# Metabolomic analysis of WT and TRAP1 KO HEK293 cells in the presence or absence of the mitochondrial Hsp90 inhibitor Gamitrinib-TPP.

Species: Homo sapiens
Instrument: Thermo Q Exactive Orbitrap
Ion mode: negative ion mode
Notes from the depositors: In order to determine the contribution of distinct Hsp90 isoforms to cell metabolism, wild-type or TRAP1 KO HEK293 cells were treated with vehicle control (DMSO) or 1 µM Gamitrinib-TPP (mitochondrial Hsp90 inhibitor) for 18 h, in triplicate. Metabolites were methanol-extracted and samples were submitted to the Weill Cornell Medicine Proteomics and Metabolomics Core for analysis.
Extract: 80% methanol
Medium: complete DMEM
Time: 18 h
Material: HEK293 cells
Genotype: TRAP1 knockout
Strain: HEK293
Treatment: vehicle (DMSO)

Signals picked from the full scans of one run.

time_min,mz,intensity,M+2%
11.94,187.072,4.0e4,-
11.94,120.032,3.5e4,-
11.94,133.052,3.4e4,-
11.94,140.046,3.0e4,-
11.96,236.015,2.9e5,-
11.96,201.026,1.9e5,-
11.96,175.047,6.8e4,-
11.96,192.988,6.6e4,-
11.96,211.971,6.5e4,-
11.96,126.905,5.8e4,-
11.96,95.980,3.4e4,-
11.96,164.035,3.3e4,-
11.98,144.067,3.2e5,-
11.98,243.062,2.6e5,-
11.98,247.094,1.4e5,-
11.98,179.047,1.1e5,-
11.98,366.109,9.0e4,-
11.98,318.018,8.8e4,-
11.98,343.076,4.7e4,-
11.98,180.030,3.9e4,-
11.98,97.029,3.9e4,-
11.98,150.020,3.5e4,-
11.98,400.021,2.9e4,-
11.98,127.999,2.6e4,-
12.00,291.049,1.4e5,-
12.00,189.053,7.3e4,-
12.00,247.039,5.4e4,-
12.00,149.061,3.9e4,-
12.00,166.051,3.2e4,-
12.00,270.060,3.2e4,-
12.00,274.991,3.0e4,-
12.00,183.103,2.7e4,-
12.02,217.083,1.7e5,-
12.02,239.093,8.9e4,-
12.02,124.991,7.0e4,-
12.02,143.021,7.0e4,-
12.02,159.030,6.0e4,-
12.02,171.049,4.4e4,-
12.02,439.999,4.4e4,-
12.02,219.087,4.1e4,-
12.02,165.041,3.9e4,-
12.02,362.022,3.7e4,-
12.02,326.109,3.6e4,-
12.02,350.040,3.5e4,-
12.02,346.065,2.5e4,-
12.04,361.007,2.7e5,-
12.04,300.049,2.6e5,-
12.04,282.033,1.5e5,-
12.04,261.059,1.4e5,-
12.04,125.025,9.2e4,-
12.04,360.011,9.2e4,-
12.04,116.929,8.4e4,-
12.04,321.080,6.6e4,-
12.04,204.051,5.9e4,-
12.04,210.038,5.7e4,-
12.04,526.128,5.3e4,-
12.04,365.032,5.1e4,-
12.04,287.911,4.4e4,-
12.04,355.041,4.3e4,-
12.04,343.062,4.2e4,-
12.04,76.970,3.8e4,-
12.04,136.052,3.0e4,-
12.06,154.062,3.2e5,-
12.06,286.912,2.9e5,-
12.06,242.052,2.3e5,-
12.06,120.038,2.0e5,-
12.06,235.954,1.9e5,-
12.06,162.041,1.8e5,-
12.06,175.061,1.6e5,-
12.06,144.030,1.4e5,-
12.06,270.102,1.4e5,-
12.06,157.087,1.3e5,-
12.06,167.108,9.5e4,-
12.06,277.033,8.2e4,-
12.06,293.010,8.1e4,-
12.06,490.111,7.7e4,-
12.06,269.089,5.6e4,-
12.06,212.928,5.5e4,-
12.06,174.992,5.1e4,-
12.06,195.906,4.9e4,-
12.06,345.016,4.6e4,-
12.06,313.931,4.5e4,-
12.06,332.034,4.3e4,-
12.06,131.986,4.1e4,-
12.06,292.041,4.0e4,-
12.06,151.051,4.0e4,-
12.06,260.976,4.0e4,-
12.06,198.976,3.2e4,-
12.06,306.050,3.1e4,-
12.08,217.003,3.1e5,-
12.08,209.934,2.8e5,33
12.08,232.925,2.7e5,-
12.08,154.947,2.6e5,-
12.08,359.120,2.1e5,-
12.08,288.909,1.3e5,-
12.08,221.012,8.7e4,-
12.08,135.030,7.2e4,-
12.08,219.034,7.1e4,-
12.08,292.946,6.7e4,-
12.08,310.902,6.2e4,-
